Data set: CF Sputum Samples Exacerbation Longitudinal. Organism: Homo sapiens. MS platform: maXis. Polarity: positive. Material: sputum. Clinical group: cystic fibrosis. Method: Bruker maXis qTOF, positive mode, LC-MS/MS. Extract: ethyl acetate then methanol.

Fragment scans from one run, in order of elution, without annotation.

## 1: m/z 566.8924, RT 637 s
        Mass        Abund
    226.9514          999
    158.9661          604
    392.3376          175
    227.9556          150
    137.1344          145
    457.9062          145
    227.0011          144
    314.8890          140
    211.9895          134
    408.3547          122
    111.1151          118
    565.3638          112
    565.3231          110
     90.9785          104

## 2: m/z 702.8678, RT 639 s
        Mass        Abund
    226.9527          999
    158.9649          447
    362.9256          396
    184.0749          341
    294.9459          237
    339.2931          215
    340.2899          208
    699.5634          168
    279.2641          150
    430.9161          137
    381.2066          120
    567.3055          117
    654.4770          115
    296.9961          113

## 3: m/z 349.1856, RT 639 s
        Mass        Abund
    349.1834          999
    109.1020          298
    263.2612          257
    288.1783          220
    110.1041          208
    347.1821          208
    181.0831          188
    280.9871          167
    318.2068          159
    233.0832          147
    347.3267          143
    293.1286          122

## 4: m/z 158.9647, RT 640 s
        Mass        Abund
    146.0839          999
    143.0727          500
    145.0769          453
    157.0929          398
    117.0560          111
     74.9336           55

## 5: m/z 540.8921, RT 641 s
        Mass        Abund
    200.9529          999
    158.9668          435
    197.9755          357
    271.0091          245
    135.0052          217
    239.1381          214
    538.5942          214
    380.8725          211
    538.6251          204
    538.6134          194
    130.9983          190
    270.9789          190
    205.0523          187
    266.9845          187

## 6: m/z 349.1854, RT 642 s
        Mass        Abund
    349.1866          999
    279.1220          254
    247.1786          240
    235.1264          204
    290.1446          190
    249.1035          176
    135.0541          171
    276.1111          120
    184.0977          106
    251.0958           92

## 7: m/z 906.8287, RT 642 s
        Mass        Abund
    362.9290          999
    430.9121          799
    226.9521          673
    566.8848          580
    498.9055          395
    634.8716          375
    499.9035          351
    681.8693          336
    469.9427          312
    309.7645          297
    363.0830          288
    567.8878          288
    772.5841          283
    431.9228          278

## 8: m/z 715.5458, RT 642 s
        Mass        Abund
    647.5674          999
    648.5614          284
    226.9543          280
    158.9654          226
    243.9425          224
    466.8732          162
    345.2565          152
    713.4757          144
    649.5683          138
    522.2892          136
    150.1277          123
    242.0057          123
    398.9563          119
    331.8801          111

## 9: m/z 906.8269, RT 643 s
        Mass        Abund
    362.9266          999
    430.9156          915
    226.9512          751
    498.9087          581
    200.9465          497
    566.8821          391
    283.1195          386
    567.9084          333
    563.8505          328
    743.8917          317
    227.9646          280
    828.7598          280
    265.9644          275
    496.9344          270

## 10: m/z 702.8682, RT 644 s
        Mass        Abund
    226.9532          999
    339.2947          576
    184.0738          354
    362.9271          354
    430.9245          245
    158.9653          224
    294.9377          192
    365.2629          179
    338.2761          148
    340.2920          148
    266.2891          128
    437.2015          111
    431.3124           92
    150.1301           90

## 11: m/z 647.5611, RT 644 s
        Mass        Abund
    647.5596          999
    200.9541          343
    398.8713          299
    242.9447          273
    282.2796          266
    330.8834          233
    226.9511          230
    216.0861          219
    389.2963          204
    601.3917          200
    121.0142          197
    394.3150          197
    281.1406          193
    597.8391          186

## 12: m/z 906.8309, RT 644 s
        Mass        Abund
    430.9197          999
    362.9297          718
    498.9088          701
    226.9533          450
    566.8868          383
    770.5334          274
    158.9646          261
    536.8204          244
    330.2397          230
    734.7521          217
    822.8463          217
    283.1161          207
    240.9666          203
    510.9715          203

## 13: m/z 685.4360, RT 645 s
        Mass        Abund
    226.9550          999
    683.4321          365
    158.9618          340
    447.1236          330
    146.9696          304
    369.1988          299
    513.8457          289
    555.3528          284
    416.9148          279
    640.4448          279
    529.8024          269
    311.0233          259
    153.0164          254
    298.9221          249

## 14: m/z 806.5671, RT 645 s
        Mass        Abund
    806.5750          999
    265.9591          386
    226.9508          371
    362.9241          291
    498.8950          284
    413.2735          277
    540.8581          260
    447.9121          235
    605.9440          217
    361.2763          200
    419.3158          193
    489.9936          193
    414.2574          186
    401.9432          179

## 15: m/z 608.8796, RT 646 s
        Mass        Abund
    200.9531          999
    226.9540          615
    135.0039          407
    265.9659          290
    521.5981          279
    283.2602          203
    281.2941          146
    130.9755          137
    463.3093          137
    479.1640          137
    336.9300          133
    434.8892          133
    323.0533          130
    403.0812          128

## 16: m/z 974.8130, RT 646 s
        Mass        Abund
    226.9528          999
    498.8913          749
    430.9164          648
    566.8961          543
    567.8927          533
    270.9763          519
    634.8817          456
    702.8607          375
    909.9078          355
    213.0165          269
    487.3671          264
    242.9416          259
    838.7703          259
    393.1540          255

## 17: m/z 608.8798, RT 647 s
        Mass        Abund
    200.9543          999
    270.9757          234
    265.9593          199
    282.3153          197
    158.9689          180
    336.9272          161
    520.5842          161
    492.3709          136
    137.0086          124
    358.8934          121
    311.1602          117
    457.2634          113
    283.2736          111
    267.9773          109

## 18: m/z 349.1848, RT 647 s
        Mass        Abund
    349.1850          999
    163.0755          191
    142.9370          165
    262.2547          159
    124.9982          140
    142.9585          140
    107.9678          102
    216.0334           60
    306.1673           41

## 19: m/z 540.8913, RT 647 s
        Mass        Abund
    200.9556          999
    129.9894          295
    538.6293          295
    226.9561          282
    267.9186          278
    270.9796          256
    266.9715          252
    201.9577          243
    299.6831          239
    176.9929          235
    538.5934          235
    130.9801          230
    158.9630          226
    198.9989          222

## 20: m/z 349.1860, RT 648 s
        Mass        Abund
    349.1847          999
    275.1133          376
    329.1737          288
    192.2794           48

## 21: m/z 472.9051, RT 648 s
        Mass        Abund
    200.9543          999
    135.0081          666
    143.0394          360
    226.9488          333
    129.9877          328
    152.9992          328
    471.3459          317
    214.1246          300
    202.9885          295
    267.0983          284
    223.0871          257
    251.1273          246
    265.9644          240
    172.1207          229

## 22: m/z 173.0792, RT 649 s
        Mass        Abund
    145.0738          999
    144.0826          451
    159.0948          422
    134.0960          400
    160.1005          326

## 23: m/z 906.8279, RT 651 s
        Mass        Abund
    430.9160          999
    226.9534          693
    498.9024          547
    265.9655          528
    362.9283          528
    431.9264          349
    715.1033          349
    634.8849          311
    283.0258          273
    769.5117          273
    243.0998          269
    268.0587          264
    429.8464          264
    566.8916          264

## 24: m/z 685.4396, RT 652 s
        Mass        Abund
    685.4384          999
    158.9618          639
    226.9548          554
    683.5645          503
    271.1238          417
    625.6285          417
     90.9708          402
    619.3721          402
    362.9351          367
    207.0635          359
    265.9709          359
    344.8720          359
    514.8839          359
    189.0478          352

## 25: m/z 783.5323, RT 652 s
        Mass        Abund
    647.5635          999
    648.5646          552
    780.5568          438
    226.9527          392
    649.5765          296
    184.0751          271
    514.8890          259
    430.9169          240
    158.9647          228
    692.8524          213
    649.6592          191
    566.8932          188
    200.9549          185
    781.4047          185

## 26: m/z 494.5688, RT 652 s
        Mass        Abund
    494.5658          999
    455.3121          211
    413.8443          185
    400.8746          182
    134.9963          176
    216.9207          164
    351.1687          161
    172.1102          155
    220.1481          155
    179.9707          149
    240.9140          144
    244.9153          144
    270.3215          138
    315.2352          138

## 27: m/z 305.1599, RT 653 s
        Mass        Abund
    305.1605          999
     91.0526          354
    213.2460          337
    212.2388          325
    303.1936          314
    290.1818          290
    288.1547          285
    107.9658          273
    129.9911          197
    164.9208          197
    133.9716          186
    187.9439          157
    302.7122           99
    174.1370           75

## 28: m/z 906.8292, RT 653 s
        Mass        Abund
    430.9148          999
    226.9528          781
    362.9238          548
    498.9063          517
    566.8936          444
    294.9395          331
    778.7645          271
    362.8555          227
    706.3120          224
    745.7710          224
    267.1266          214
    573.1891          205
    772.5124          202
    281.1306          199

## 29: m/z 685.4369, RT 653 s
        Mass        Abund
    685.4376          999
    135.0079          397
    336.9210          374
    158.9766          362
    582.5083          350
    256.9351          345
    159.9721          333
    465.2175          327
    683.5096          327
    683.4318          315
    235.9909          310
    240.9140          310
    505.4799          310
    160.9654          304

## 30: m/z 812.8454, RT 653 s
        Mass        Abund
    150.1284          999
    336.9291          538
    472.9123          357
    200.9499          354
    469.9243          309
    151.1360          305
    757.5072          288
    226.9486          274
    430.9171          260
    773.5139          239
    185.0819          229
    683.1483          225
    360.9511          205
    214.0897          201

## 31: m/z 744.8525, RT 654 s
        Mass        Abund
    226.9536          999
    540.8989          999
    336.9272          918
    474.9435          642
    265.9608          545
    472.9082          504
    470.9398          474
    404.9274          464
    469.9187          449
    430.9529          387
    537.9092          362
    406.9590          357
    674.7889          341
    266.9813          336

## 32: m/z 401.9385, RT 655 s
        Mass        Abund
    129.9852          999
    362.9123          486
    130.0048          472
    288.1581          381
    283.2654          368
    136.1132          298
    265.9709          291
    298.2791          278
    197.9671          125
    158.9618           42

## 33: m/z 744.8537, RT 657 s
        Mass        Abund
    540.8996          999
    226.9538          644
    474.9395          561
    401.9288          478
    406.9515          425
    265.9602          421
    430.9096          412
    336.9253          390
    382.9299          311
    619.5554          272
    404.7651          263
    472.9021          254
    642.3046          250
    158.9643          245

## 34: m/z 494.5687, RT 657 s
        Mass        Abund
    494.5681          999
    158.9658          103
    172.1259          101
    492.2694           77
    101.0933           61
    186.1448           61
    226.9460           59
    440.2821           58
    492.5034           58
    128.1417           55
    281.9520           55
    377.3540           55
    242.9115           53
    428.1811           53

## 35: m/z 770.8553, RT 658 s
        Mass        Abund
    226.9524          999
    362.9274          412
    430.9200          373
    498.8990          199
    294.9454          150
    158.9677          143
    129.9911          138
    466.8587          104
    150.1277           98
    354.9155           97
    551.7801           97
    581.8072           95
    197.2286           91
    235.1332           91

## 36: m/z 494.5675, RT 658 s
        Mass        Abund
    494.5686          999
    270.3215          138
    281.1773           76
    492.3312           56
    386.1878           55
    242.3009           54
    302.2137           54
    116.0569           51
    226.9477           51
    436.2699           50
    162.9460           49
    216.9177           47
    241.9221           46
    172.9834           44

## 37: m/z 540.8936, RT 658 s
        Mass        Abund
    264.2691          999
    265.2732          510
    282.2814          326
    200.9556          302
    132.9852          179
    135.0035          150
    538.5989          115
    129.9910          114
    226.9518          113
    252.2760          113
    256.2625          110
    283.2838          110
    344.1369           76
    371.8958           74

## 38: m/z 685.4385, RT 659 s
        Mass        Abund
    685.4365          999
    683.4210          440
    230.9219          289
    619.5240          278
    150.1290          252
    298.9256          233
    310.9636          229
    268.9457          226
    472.9026          222
    409.1532          207
    226.9533          204
    320.0448          204
    561.6127          204
    474.8825          192

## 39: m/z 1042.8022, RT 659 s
        Mass        Abund
    430.9109          999
    566.9000          850
    158.9643          789
    498.8918          789
    498.9167          780
    363.9215          596
    908.9475          587
    239.9636          561
    634.8878          552
    735.8314          526
    515.2497          491
    852.7941          491
    910.9827          491
    770.8630          482

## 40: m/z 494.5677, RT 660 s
        Mass        Abund
    494.5692          999
    139.1366           52
    298.3512           44
    182.0941           42
    282.3130           41
    148.9546           38
    270.3143           38
    282.9086           36
    333.9862           36
    471.4064           36
    492.5476           35
    233.1197           34
    187.0310           34
    242.2844           33

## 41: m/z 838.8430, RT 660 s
        Mass        Abund
    362.9317          999
    430.9140          941
    226.9511          902
    294.9414          559
    566.9036          447
    498.9021          360
    363.9291          276
    158.9642          267
    364.9625          247
    432.9217          228
    431.9128          215
    227.9536          196
    834.4875          190
    335.9568          183

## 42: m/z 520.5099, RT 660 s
        Mass        Abund
    264.2702          999
    252.2692          247
     96.0766          211
    518.3402          199
    517.3298          196
    350.4083          193
    518.8474          193
    236.2386          181
    483.2634          175
    518.8836          172
    140.9572          166
    265.2750          164
    284.2961          158
    382.2954          158

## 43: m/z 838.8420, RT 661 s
        Mass        Abund
    430.9174          999
    226.9511          647
    362.9255          458
    294.9363          180
    227.9597          169
    566.8961          143
    413.2673          130
    437.1848          125
    772.5179          118
    243.9471          115
    503.8883          109
    375.2423          107
    299.1631          106
    498.9105          106

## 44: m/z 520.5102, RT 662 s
        Mass        Abund
    264.2711          999
    282.2780          381
    265.2702          310
    158.9612          246
    177.9765          226
    518.3709          226
    254.2847          204
    226.9585          200
    283.2826          188
    381.3115          181
    283.3238          178
    123.0434          168
    252.2703          165
    200.9577          152

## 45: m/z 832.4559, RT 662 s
        Mass        Abund
    226.9531          999
    294.9478          247
    561.5054          179
    560.5520          174
    560.5009          165
    158.9658          152
    619.5123          147
    352.8950          126
    558.8617          111
    295.1560          110
    174.9389          105
    315.0020          102
    292.9616           95
    363.9253           95

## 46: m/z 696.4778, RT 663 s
        Mass        Abund
    560.5035          999
    561.5031          433
    226.9533          194
    638.4457          182
    562.2338          126
    217.0145          120
    200.9622          118
    311.3182          118
    562.5074          118
    561.4467          111
    196.1038          109
    694.7452          103
    265.9576          101
    682.3058          101

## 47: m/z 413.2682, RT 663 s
        Mass        Abund
    150.1276          999
    277.0445          386
    410.4706          270
    164.1371          264
    140.9548          248
    238.1297          243
    411.1927          243
    347.0968          238
    373.1826          227
    301.1076          222
    411.3259          217
    410.3819          211
    301.1422          206
    161.0563          190

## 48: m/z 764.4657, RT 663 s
        Mass        Abund
    226.9522          999
    158.9666          438
    560.5119          219
    184.0755          195
    420.8903          192
    373.2787          189
    715.5450          189
    200.9549          183
    761.8351          180
    164.0074          171
    251.1588          171
    174.9337          165
    216.9177          165
    534.8487          165

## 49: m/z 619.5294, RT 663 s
        Mass        Abund
    619.5284          999
    158.9618          538
    404.9205          400
    111.0794          301
    147.0082          280
    617.4420          276
    200.9508          271
    368.8776          258
    540.0176          250
    148.9231          237
    616.5818          228
    352.9125          220
    361.2726          215
    541.0201          215

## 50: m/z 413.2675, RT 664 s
        Mass        Abund
    150.1298          999
    387.2375          299
    273.1856          286
    142.9585          238
    343.2145          233
    411.2694          198
    367.4151          189
    299.1940          185
    301.1456          185
    135.1027          176
    285.1390          167
    330.1710          163
    189.0122          145
    371.1439          145

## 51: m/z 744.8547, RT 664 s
        Mass        Abund
    336.9279          999
    270.9788          592
    226.9541          474
    200.9535          437
    265.9655          330
    540.8912          330
    404.9152          299
    742.6980          282
    362.9225          259
    185.9982          235
    367.0604          219
    133.0885          198
    430.9118          198
    270.0009          195

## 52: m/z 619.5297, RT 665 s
        Mass        Abund
    619.5293          999
    477.9841          131
    330.8874          100
    617.4216           97
    493.5728           95
    265.9644           94
    104.9928           89
    617.5458           89
    558.0011           85
    617.3861           85
    158.9655           82
    226.9527           82
    617.1420           82
    295.1628           80

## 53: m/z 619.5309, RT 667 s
        Mass        Abund
    619.5311          999
    226.9546          190
    176.0383          138
    307.2512          135
    437.2265          133
    357.0596          131
    158.9668          120
    617.1473          118
    300.3242          116
    419.1772          107
    243.9445          105
    617.4249          105
    399.8791          101
    416.8579           98

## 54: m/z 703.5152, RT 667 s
        Mass        Abund
    703.5154          999
    226.9535          917
    362.9305          282
    339.2942          218
    294.9385          127
    184.0748          107
    227.9565           95
    158.9656           83
    340.2878           83
    430.9302           65
    592.3804           58
    137.0598           56
    364.9283           56
    431.0093           56

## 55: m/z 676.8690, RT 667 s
        Mass        Abund
    200.9522          999
    226.9527          841
    336.9325          626
    265.9622          333
    268.9412          311
    203.0792          294
    130.9892          272
    387.1906          272
    158.9593          263
    266.0098          259
    377.1994          259
    129.9934          241
    263.1676          241
    184.0757          237

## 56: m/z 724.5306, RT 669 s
        Mass        Abund
    724.5368          999
    686.4474          871
    390.2725          723
    339.2900          583
    664.4746          577
    337.2749          544
    583.5174          500
    540.4792          493
    681.4872          468
    315.0161          448
    585.5319          403
    665.4705          403
    120.9672          378
    164.0084          378

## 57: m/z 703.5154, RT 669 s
        Mass        Abund
    226.9522          999
    703.5156          652
    362.9285          165
    158.9615          156
    184.0749          146
    339.2913          132
    430.9169           98
    591.3975           89
    294.9391           85
    228.9585           60
    227.9514           60
    337.2932           57
    265.2533           53
    574.7195           52

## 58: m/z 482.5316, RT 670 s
        Mass        Abund
    482.5289          999
    254.2800          157
    258.2806          120
    465.5239          105
    164.9335           85
    366.4019           84
    158.9668           83
    282.3127           79
    230.9309           76
    133.0609           73
    283.3339           73
    175.0337           71
    205.0893           69
    464.5254           69

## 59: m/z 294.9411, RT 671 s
        Mass        Abund
    158.9609          999
     94.8535          360
     95.3017          336
    237.1050          336
    236.1009          328
    123.5406           49

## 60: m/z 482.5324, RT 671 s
        Mass        Abund
    482.5336          999
    258.2763          178
    464.5228          128
    465.5164          118
    226.2533          114
    226.9531           85
    230.2565           80
    237.1173           79
    123.1140           76
    286.3217           72
    197.0749           70
    269.1187           69
    349.2395           69
    162.9434           67

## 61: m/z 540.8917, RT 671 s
        Mass        Abund
    200.9538          999
    538.5974          866
    538.4070          365
    135.0041          361
    129.9889          289
    202.9545          282
    265.9677          238
    158.9651          219
    494.5251          184
    106.9508          171
    291.1692          171
    539.3364          165
    197.9743          159
    216.9236          159

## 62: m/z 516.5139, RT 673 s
        Mass        Abund
    226.9494          999
    381.2921          918
    200.9662          895
    206.9031          860
    134.9963          767
    411.1967          767
    143.0156          732
    243.9396          732
    158.9644          709
    244.9870          709
    242.9295          697
    232.9769          674
    382.8403          662
    129.9821          651

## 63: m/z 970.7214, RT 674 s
        Mass        Abund
    628.6041          999
    629.6152          421
    226.9525          392
    362.9275          392
    306.1777          371
    610.5830          351
    952.6981          300
    264.2653          298
    309.1326          298
    611.6302          298
    702.8777          295
    311.2549          286
    498.8959          245
    566.8947          239

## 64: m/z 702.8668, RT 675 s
        Mass        Abund
    226.9533          999
    362.9319          165
    294.9362          131
    364.2569           89
    158.9642           86
    227.9556           66
    184.0742           63
    298.9565           57
    339.2886           55
    210.1304           51
    664.3504           48
    283.9472           46
    209.0816           45
    134.1652           43

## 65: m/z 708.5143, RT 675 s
        Mass        Abund
    663.4555          999
    551.3326          810
    607.3959          808
    664.4647          525
    639.4971          228
    552.3295          226
    228.9633          214
    608.3922          214
    495.2688          184
    665.4632          172
    640.4901          169
    496.2799          152
     95.0881          150
    270.9763          150

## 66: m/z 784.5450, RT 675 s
        Mass        Abund
    122.0971          999
    123.0950          285
    124.0874          247
    226.9541          245
    184.0741          214
    200.9493          145
    607.3881          142
    663.4568          136
    608.4053          131
    362.9262          119
    107.0735          118
    375.9366          118
    430.9157          114
    379.9215          110

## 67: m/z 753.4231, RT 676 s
        Mass        Abund
    685.4396          999
    686.4390          458
    226.9490          270
    709.3812          211
    750.5387          189
    687.4400          183
    164.0096          165
    619.5336          136
    711.3912          131
    362.2794          105
    710.3757           98
    694.8602           96
    282.9454           95
    121.1040           93

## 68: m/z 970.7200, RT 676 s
        Mass        Abund
    628.6094          999
    309.1326          599
    566.8920          512
    226.9559          415
    629.6173          411
    610.5874          371
    158.9637          350
    243.9445          314
    498.8912          310
    264.2686          285
    135.0056          263
    311.1506          252
    630.6110          238
    567.8934          227

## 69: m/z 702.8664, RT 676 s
        Mass        Abund
    226.9532          999
    362.9299          289
    339.2923          183
    158.9659          147
    294.9378          121
    184.0724          115
    227.9574          107
    430.9134          101
    340.2970           85
    150.1326           65
    151.1487           61
    554.7667           57
    453.2082           56
    433.9700           54

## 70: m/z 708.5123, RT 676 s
        Mass        Abund
    663.4504          999
    551.3276          395
    607.3994          376
    608.3991          312
    664.4670          241
    552.3244          215
    665.5204          204
    550.9109          173
    665.4708          168
    266.9650          161
    609.4014          161
    561.3015          156
    495.2639          151
    109.0999          140

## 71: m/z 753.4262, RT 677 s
        Mass        Abund
    685.4395          999
    619.5292          375
    686.4417          344
    226.9471          217
    361.2806          162
    710.3951          153
    502.8658          139
    204.1897          136
    686.5283          122
    571.4988          120
    611.5487          120
    709.3810          119
    687.4495          115
    408.8916          112

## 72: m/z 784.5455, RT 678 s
        Mass        Abund
    122.0972          999
    226.9524          487
    184.0720          264
    362.9247          237
    124.0870          214
    447.9127          214
    311.9224          205
    310.9294          191
    150.1307          164
    609.4076          164
    122.1267          150
    511.9194          148
    607.3812          148
    185.0778          146

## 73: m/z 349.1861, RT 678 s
        Mass        Abund
    349.1855          999
    185.0819          280
    150.1301          226
    291.1862          213
    129.9889          205
    319.1411          192
    263.2676          159
    347.1450          159
    217.1053          150
    263.2903           67

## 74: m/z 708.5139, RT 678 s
        Mass        Abund
    226.9512          999
    607.3966          831
    158.9628          539
    663.4490          500
    551.3235          435
    665.4662          430
    664.4733          425
    608.4013          356
    243.9383          317
    278.1553          317
    215.1451          311
    137.0062          302
    300.9073          287
    574.5239          282

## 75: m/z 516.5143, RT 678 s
        Mass        Abund
    516.5142          999
    135.0051          928
    178.9948          687
    312.8827          633
    334.8597          589
    174.9442          544
    165.0511          518
    315.2316          490
    107.9658          482
    402.8374          455
    226.9536          446
    449.2344          446
    473.3052          428
    381.2898          419

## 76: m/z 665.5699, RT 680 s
        Mass        Abund
    265.9676          999
    495.2638          654
    226.9520          481
    502.8747          481
    663.5299          466
    397.2250          458
    562.8348          451
    326.9120          443
    159.9670          428
    161.0765          413
    260.8674          413
    395.3155          398
    305.1269          390
    508.5361          390

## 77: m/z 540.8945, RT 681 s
        Mass        Abund
    538.5947          999
    200.9537          798
    286.3111          374
    226.9574          345
    135.0040          340
    256.2624          207
    282.3156          188
    158.9645          162
    502.4910          162
    522.5320          160
    175.0416          157
    383.2065          157
    398.8847          157
    197.9742          144

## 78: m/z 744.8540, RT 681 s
        Mass        Abund
    226.9523          999
    336.9266          351
    474.9421          349
    430.9239          339
    404.9194          321
    200.9529          247
    338.9546          240
    469.9295          240
    265.9579          193
    540.8913          190
    472.9132          188
    263.0901          171
    321.8774          168
    473.9115          148

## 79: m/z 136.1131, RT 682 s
        Mass        Abund
    121.0888          999
    120.0816          677
    136.1119          585
    106.0651          304
    134.0984          234
    122.0939          160
    118.0653          145
    107.0711          133
     95.0726          129
    117.0689          125
    119.0757          114
     93.0709          106
     94.0672           81
    104.0522           60

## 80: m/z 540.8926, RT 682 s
        Mass        Abund
    200.9553          999
    538.5969          467
    197.9782          272
    129.9892          265
    158.9638          227
    256.2624          225
    226.9592          215
    135.0023          191
    287.3141          148
    472.8507          146
    523.5421          146
     90.9785          141
    159.9721          132
    265.9633          132

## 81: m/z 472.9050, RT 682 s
        Mass        Abund
    200.9540          999
    158.9618          865
    135.0061          570
    242.0490          416
    202.9913          402
    132.9875          396
    189.1025          396
    244.8842          396
    129.9873          369
    263.1256          362
    206.1652          349
    163.0755          342
    130.0501          315
    433.1081          315

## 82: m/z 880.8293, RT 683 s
        Mass        Abund
    226.9545          999
    540.8891          874
    608.8871          866
    494.5579          824
    812.8622          774
    217.1038          682
    469.9341          633
    233.1014          599
    474.9327          599
    136.0969          516
    158.9618          516
    472.9272          500
    576.2425          483
    429.2401          466

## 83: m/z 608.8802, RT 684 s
        Mass        Abund
    200.9541          999
    226.9521          443
    336.9305          331
    270.9800          280
    265.9640          265
    282.3062          227
    283.3222          227
    158.9642          214
    268.9691          181
    137.0132          168
    269.3179          166
    521.5832          166
    442.8456          158
    283.0157          155

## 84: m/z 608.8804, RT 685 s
        Mass        Abund
    200.9535          999
    226.9538          594
    282.3195          357
    158.9640          305
    129.9874          220
    234.2270          205
    135.0033          183
    283.3138          183
    451.8831          166
    296.3265          163
    270.9847          160
    300.9384          154
    408.3163          148
    201.9577          146

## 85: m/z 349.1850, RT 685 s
        Mass        Abund
    349.1850          999
    334.1572          246
    168.9966          197
    261.1375          193
    290.1818          175
    334.6703          130

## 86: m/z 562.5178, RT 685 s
        Mass        Abund
    562.5142          999
    226.9488          970
    158.9657          799
    560.5944          564
    234.1265          471
    218.9200          435
    200.9549          421
    310.9145          421
    406.9421          421
    107.9699          407
    357.1488          400
    219.1334          385
    173.0750          378
    261.1279          371

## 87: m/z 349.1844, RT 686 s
        Mass        Abund
    349.1878          999
    334.1899          307
    164.9335          288
    331.1952          264
    331.1445          259
    193.0806          183
    230.0607          163
    345.0013           67

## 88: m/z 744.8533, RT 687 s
        Mass        Abund
    265.9602          999
    200.9538          607
    158.9689          565
    270.9780          543
    226.9534          501
    336.9292          385
    404.9221          360
    362.9281          311
    401.9329          272
    317.9015          247
    594.8307          247
    215.1334          244
    135.0032          236
    265.9871          230

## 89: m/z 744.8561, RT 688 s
        Mass        Abund
    336.9346          999
    226.9536          987
    472.9051          824
    540.8816          754
    404.9135          719
    430.9173          444
    635.8176          444
    265.9603          427
    470.9959          421
    404.8531          403
    474.9403          403
    106.9528          397
    338.9694          374
    401.9405          362

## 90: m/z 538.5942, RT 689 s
        Mass        Abund
    538.5939          999
    200.9520          424
    520.5815          238
    226.9534          173
    265.9644          133
    463.8706          113
    520.5078          106
    110.1083          104
    198.9540          103
    129.9930           97
    267.0658           97
    135.0045           96
    165.0486           94
    282.3155           92

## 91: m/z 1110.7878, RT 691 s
        Mass        Abund
    226.9538          999
    770.8455          614
    498.9094          574
    281.9453          528
   1020.1694          425
    733.8622          413
    202.9970          402
    702.8755          385
    634.8809          379
    838.8439          373
    136.0110          362
    895.8131          362
    179.0747          350
    158.9718          327
